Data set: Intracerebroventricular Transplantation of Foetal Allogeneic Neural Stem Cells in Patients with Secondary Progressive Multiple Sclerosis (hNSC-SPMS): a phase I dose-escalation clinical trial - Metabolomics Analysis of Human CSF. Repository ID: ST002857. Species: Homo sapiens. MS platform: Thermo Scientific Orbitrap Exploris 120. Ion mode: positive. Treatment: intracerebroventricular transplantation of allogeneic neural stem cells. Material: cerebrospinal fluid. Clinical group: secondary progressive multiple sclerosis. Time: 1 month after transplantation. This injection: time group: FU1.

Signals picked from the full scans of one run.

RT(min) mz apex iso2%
2.62 587.7061 2.3e5 -
2.62 475.2995 1.6e5 -
2.62 636.7386 1.5e5 -
2.62 619.7426 1.4e5 -
2.62 103.9556 1.3e5 -
2.62 699.4427 1.1e5 -
2.62 639.3943 9.5e4 -
2.62 663.4661 9.4e4 -
2.62 618.3760 8.4e4 -
2.62 578.1106 8.4e4 -
2.62 508.8572 9.5e5 -
2.62 702.2139 6.9e5 -
2.62 654.9517 6.0e5 -
2.62 486.8439 6.0e5 -
2.62 677.4663 3.9e5 -
2.62 852.2310 3.5e5 55
2.62 507.6708 3.2e5 -
2.62 416.2745 3.0e5 -
2.62 750.0119 2.7e5 -
2.62 571.0444 2.5e5 -
2.62 579.4268 2.4e5 -
2.62 556.3691 2.4e5 -
2.62 506.3795 2.1e5 -
2.62 634.4183 1.9e5 -
2.62 652.4739 1.8e5 -
2.62 424.2721 1.8e5 -
2.62 569.3932 1.6e5 -
2.62 644.4947 1.5e5 -
2.62 601.4395 1.4e5 -
2.62 600.3953 1.2e5 -
2.62 674.4873 1.2e5 -
2.62 697.7910 1.0e5 -
2.62 688.5210 8.9e4 -
2.62 671.9317 8.8e4 -
2.63 509.3225 4.0e5 -
2.63 649.4502 1.8e5 -
2.63 447.1002 1.2e5 -
2.63 680.4248 1.1e5 -
2.63 521.1181 8.6e4 -
2.63 657.4294 7.8e5 -
2.63 110.0202 5.4e5 -
2.63 711.1283 3.9e5 35
2.63 613.1475 3.1e5 24
2.63 373.0807 1.6e5 -
2.63 636.4032 1.5e5 -
2.63 658.2060 1.2e5 -
2.63 356.0690 9.8e4 -
2.64 489.3216 9.4e5 -
2.64 621.3947 1.7e5 -
2.64 809.5606 1.3e5 -
2.64 685.4357 1.2e5 -
2.64 508.3399 9.1e4 -
2.64 684.7665 8.1e4 -
2.64 605.4240 3.3e5 -
2.64 556.4421 2.5e5 -
2.64 600.4684 1.8e5 -
2.64 423.3082 1.6e5 -
2.64 478.3306 8.2e4 -
2.65 654.3325 8.1e5 -
2.65 559.8912 5.0e5 -
2.65 637.1094 3.7e5 -
2.65 713.1073 3.0e5 -
2.65 558.0207 2.5e5 -
2.65 730.9784 1.9e5 -
2.65 632.1535 1.4e5 -
2.65 637.3058 7.5e5 -
2.65 561.3975 6.0e5 -
2.65 727.2753 4.2e5 -
2.65 700.3146 3.8e5 -
2.65 783.1670 1.4e5 45
2.65 554.1762 1.0e5 -
2.65 668.4405 8.9e4 -
2.65 651.1573 8.8e4 -
2.65 494.6470 3.0e5 -
2.65 670.0915 1.1e5 -
2.65 693.4764 1.1e5 -
2.65 593.1575 8.9e4 -
2.66 649.1247 2.2e5 41
2.66 492.9953 1.4e5 -
2.66 605.0673 1.2e5 -
2.66 614.3832 8.6e4 -
2.66 595.1373 6.9e5 36
2.66 512.4159 4.6e5 -
2.66 560.3930 3.0e5 -
2.66 730.4769 2.9e5 -
2.66 555.8471 9.9e4 -
2.66 551.3781 9.7e4 -
2.66 655.7517 8.8e4 -
2.67 517.3714 9.0e5 -
2.67 635.4163 6.0e5 -
2.67 632.9386 3.5e5 -
2.67 657.1118 2.7e5 -
2.67 651.1040 2.6e5 40
2.67 247.1666 2.6e5 -
2.67 543.3456 2.5e5 -
2.67 727.9989 1.8e5 -
2.67 495.3159 1.2e5 -
2.67 557.0381 1.1e5 -
2.67 668.7755 9.1e4 -
2.67 467.3085 4.5e5 -
2.67 468.3896 4.0e5 -
2.67 537.8781 2.9e5 -
2.67 464.8309 1.9e5 -
2.67 424.3634 1.9e5 -
2.67 606.7189 1.8e5 -
2.67 705.9857 1.7e5 -
2.67 670.4273 1.3e5 -
2.67 479.9718 1.2e5 -
2.67 529.0044 1.2e5 -
2.67 695.4308 1.1e5 -
2.67 592.3758 9.7e4 -
2.67 765.5341 8.9e4 -
2.68 548.3008 2.2e5 -
2.68 605.4238 2.1e5 -
2.68 541.3591 1.4e5 -
2.68 380.3371 1.2e5 -
2.68 576.3322 8.7e4 -
2.68 553.2564 7.7e5 -
2.68 531.2744 1.5e5 -
2.68 708.1516 1.1e5 -
2.69 545.0796 5.5e5 27
2.69 713.1072 4.0e5 45
2.69 427.3031 3.4e5 -
2.69 655.1041 1.3e5 -
2.69 763.0839 8.0e5 44
2.69 540.3559 5.9e5 -
2.69 708.4639 3.2e5 -
2.69 561.3975 3.1e5 -
2.69 621.0776 1.7e5 39
2.69 803.5235 1.4e5 -
2.69 717.0785 1.3e5 -
2.69 690.1412 1.3e5 37
2.69 695.0964 1.2e5 34
2.70 341.2663 4.7e5 -
2.70 427.2455 3.7e5 -
2.70 135.0029 3.3e5 -
2.70 773.0739 2.1e5 -
2.70 561.1110 1.7e5 -
2.70 781.5112 1.4e5 -
2.70 917.1526 1.0e5 74
2.70 228.9557 9.2e4 -
2.70 299.0617 9.5e5 -
2.70 336.1298 8.4e5 -
2.70 313.1138 6.9e5 -
2.70 613.4032 5.0e5 -
2.70 322.0777 3.8e5 -
2.70 113.0711 3.8e5 -
2.70 124.0871 3.6e5 -
2.70 281.0511 3.5e5 -
2.70 316.0921 2.2e5 -
2.70 300.0609 2.0e5 -
2.70 337.1288 1.7e5 -
2.70 317.0899 1.6e5 -
2.70 397.2924 1.5e5 -
2.70 301.0586 1.3e5 -
2.70 314.1127 1.3e5 -
2.70 518.3748 1.2e5 -
2.70 338.1267 1.1e5 -
2.70 87.0918 1.0e5 -
2.70 154.9902 8.8e4 -
2.70 163.0978 8.7e4 -
2.70 80.0495 4.7e5 -
2.70 499.1284 1.6e5 -
2.70 611.4270 1.4e5 -
2.71 521.1184 1.2e5 -
2.71 570.1712 2.4e5 28
2.71 505.0870 9.4e4 -
2.72 610.9256 2.3e5 -
2.72 527.0181 1.4e5 -
2.72 592.0436 1.1e5 -
2.72 542.0280 1.0e5 -
2.72 590.3926 8.0e4 -
2.72 425.1095 8.1e5 15
2.72 429.3187 6.1e5 -
2.72 686.4509 2.5e5 -
2.72 528.6699 1.7e5 -
2.72 403.1275 1.5e5 -
2.72 683.9725 1.2e5 -
2.72 543.3454 1.2e5 -
2.72 688.2380 9.9e4 -
2.73 763.0842 3.9e5 45
2.73 655.1043 1.0e5 -
2.73 575.7164 1.0e5 -
2.73 385.2925 6.7e5 -
2.74 445.2954 2.0e5 -
2.74 518.3427 3.2e5 -
2.74 515.8650 1.8e5 -
2.74 577.3682 1.2e5 -
2.75 341.2662 7.6e5 -
2.75 591.3904 3.2e5 -
2.75 513.9946 1.5e5 -
2.75 512.3427 8.9e4 -
2.75 588.9124 1.5e5 -
2.75 467.2051 1.3e5 -
2.76 661.9598 1.1e5 -
2.76 591.8918 2.1e5 -
2.76 664.9393 1.3e5 -
2.76 641.4096 1.2e5 -
2.77 297.2400 4.9e5 -
2.77 785.1470 2.0e5 51
